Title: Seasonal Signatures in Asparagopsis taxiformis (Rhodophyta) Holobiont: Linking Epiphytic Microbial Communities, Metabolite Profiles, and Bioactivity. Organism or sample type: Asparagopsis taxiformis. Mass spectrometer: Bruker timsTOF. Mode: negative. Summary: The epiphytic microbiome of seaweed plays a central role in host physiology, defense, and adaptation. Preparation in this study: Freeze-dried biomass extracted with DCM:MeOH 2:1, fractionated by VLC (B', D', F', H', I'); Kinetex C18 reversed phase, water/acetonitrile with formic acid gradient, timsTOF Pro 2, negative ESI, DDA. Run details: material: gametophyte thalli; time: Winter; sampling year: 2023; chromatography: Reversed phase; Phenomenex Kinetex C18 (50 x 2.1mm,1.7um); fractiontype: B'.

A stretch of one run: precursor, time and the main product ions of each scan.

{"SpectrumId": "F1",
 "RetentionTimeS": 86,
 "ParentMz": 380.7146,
 "mz": [126.9051, 380.7153],
 "I": [100, 11]}

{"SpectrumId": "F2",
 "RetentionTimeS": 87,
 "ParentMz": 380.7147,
 "mz": [126.9051, 380.7156],
 "I": [100, 16]}

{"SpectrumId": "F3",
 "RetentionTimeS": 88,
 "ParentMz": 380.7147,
 "mz": [126.9053, 380.7128],
 "I": [100, 15]}

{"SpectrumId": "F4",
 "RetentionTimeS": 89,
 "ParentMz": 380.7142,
 "mz": [126.9051, 380.7138],
 "I": [100, 13]}

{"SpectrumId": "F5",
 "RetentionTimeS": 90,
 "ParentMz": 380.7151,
 "mz": [126.9054, 380.7140],
 "I": [100, 13]}

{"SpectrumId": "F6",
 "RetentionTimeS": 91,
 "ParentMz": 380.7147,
 "mz": [126.9052, 380.7156],
 "I": [100, 13]}

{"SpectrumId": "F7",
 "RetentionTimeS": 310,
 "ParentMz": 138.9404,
 "mz": [108.0229],
 "I": [100]}

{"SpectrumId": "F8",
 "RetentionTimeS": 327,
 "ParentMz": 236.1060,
 "mz": [171.0148, 192.1150],
 "I": [100, 96]}

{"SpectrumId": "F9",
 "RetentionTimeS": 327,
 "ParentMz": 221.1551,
 "mz": [221.1512],
 "I": [100]}

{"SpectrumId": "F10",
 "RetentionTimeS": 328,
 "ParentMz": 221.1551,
 "mz": [220.1449, 221.1542],
 "I": [100, 78]}

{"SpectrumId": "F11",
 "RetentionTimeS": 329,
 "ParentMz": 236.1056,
 "mz": [177.0919, 192.1128],
 "I": [100, 69]}

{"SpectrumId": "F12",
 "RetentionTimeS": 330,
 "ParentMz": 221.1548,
 "mz": [221.1563],
 "I": [100]}

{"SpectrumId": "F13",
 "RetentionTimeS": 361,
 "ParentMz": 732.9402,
 "mz": [126.9053],
 "I": [100]}

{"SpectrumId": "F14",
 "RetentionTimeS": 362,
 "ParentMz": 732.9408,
 "mz": [126.9050, 276.7966],
 "I": [100, 4]}

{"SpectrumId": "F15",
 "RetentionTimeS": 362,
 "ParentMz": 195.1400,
 "mz": [195.1433],
 "I": [100]}

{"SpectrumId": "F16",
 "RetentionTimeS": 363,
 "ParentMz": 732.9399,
 "mz": [126.9052],
 "I": [100]}

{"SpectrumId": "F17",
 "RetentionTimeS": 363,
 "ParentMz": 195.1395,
 "mz": [194.0844, 195.1390],
 "I": [100, 74]}

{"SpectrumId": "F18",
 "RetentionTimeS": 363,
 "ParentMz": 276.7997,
 "mz": [126.9046],
 "I": [100]}

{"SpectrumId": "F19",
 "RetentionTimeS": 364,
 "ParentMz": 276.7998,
 "mz": [126.9060, 205.1604, 233.1560, 276.8008],
 "I": [76, 100, 64, 83]}

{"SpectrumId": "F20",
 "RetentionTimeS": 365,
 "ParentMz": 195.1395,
 "mz": [195.1389],
 "I": [100]}

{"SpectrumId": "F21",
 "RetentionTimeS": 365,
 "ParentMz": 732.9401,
 "mz": [126.9052],
 "I": [100]}

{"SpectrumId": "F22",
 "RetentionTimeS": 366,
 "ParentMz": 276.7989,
 "mz": [126.9054, 233.1510, 276.7996],
 "I": [67, 56, 100]}

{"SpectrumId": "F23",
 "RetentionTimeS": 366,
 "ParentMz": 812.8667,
 "mz": [126.9054, 276.7996, 732.9500],
 "I": [100, 4, 3]}

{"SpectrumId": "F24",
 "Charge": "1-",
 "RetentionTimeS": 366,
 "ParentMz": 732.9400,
 "mz": [126.9053],
 "I": [100]}

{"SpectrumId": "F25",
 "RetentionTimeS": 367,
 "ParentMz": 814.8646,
 "mz": [126.9050, 276.8015, 375.1575],
 "I": [100, 2, 2]}

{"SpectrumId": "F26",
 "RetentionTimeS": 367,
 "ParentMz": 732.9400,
 "mz": [126.9051],
 "I": [100]}

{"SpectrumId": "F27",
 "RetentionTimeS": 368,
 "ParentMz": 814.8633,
 "mz": [126.9050, 732.9387],
 "I": [100, 3]}

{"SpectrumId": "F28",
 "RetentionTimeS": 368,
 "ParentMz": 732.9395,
 "mz": [126.9050],
 "I": [100]}

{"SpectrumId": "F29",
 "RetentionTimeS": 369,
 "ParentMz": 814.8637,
 "mz": [126.9050, 276.8008, 732.9423],
 "I": [100, 4, 3]}

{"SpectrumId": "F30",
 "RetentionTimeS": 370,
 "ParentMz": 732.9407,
 "mz": [126.9052],
 "I": [100]}

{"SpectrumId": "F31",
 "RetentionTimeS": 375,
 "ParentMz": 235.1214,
 "mz": [235.1234],
 "I": [100]}

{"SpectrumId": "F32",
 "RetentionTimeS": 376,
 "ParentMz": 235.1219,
 "mz": [177.0910, 218.0951],
 "I": [83, 100]}

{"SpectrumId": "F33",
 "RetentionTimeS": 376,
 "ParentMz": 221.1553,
 "mz": [182.9155],
 "I": [100]}

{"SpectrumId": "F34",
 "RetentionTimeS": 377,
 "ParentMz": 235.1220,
 "mz": [177.0885, 235.1233],
 "I": [45, 100]}

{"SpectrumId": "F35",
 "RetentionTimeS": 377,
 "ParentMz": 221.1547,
 "mz": [221.1544],
 "I": [100]}

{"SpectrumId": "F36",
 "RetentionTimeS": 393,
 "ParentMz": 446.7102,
 "mz": [126.9049],
 "I": [100]}

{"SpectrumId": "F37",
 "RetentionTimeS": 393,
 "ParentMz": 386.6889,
 "mz": [126.9032],
 "I": [100]}

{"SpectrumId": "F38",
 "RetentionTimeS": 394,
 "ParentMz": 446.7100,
 "mz": [140.9363, 159.8351],
 "I": [80, 100]}

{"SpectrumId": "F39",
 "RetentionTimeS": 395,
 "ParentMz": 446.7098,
 "mz": [126.9056, 138.9423, 140.9370],
 "I": [83, 100, 66]}

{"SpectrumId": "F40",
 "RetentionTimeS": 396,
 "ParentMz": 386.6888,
 "mz": [222.9178],
 "I": [100]}
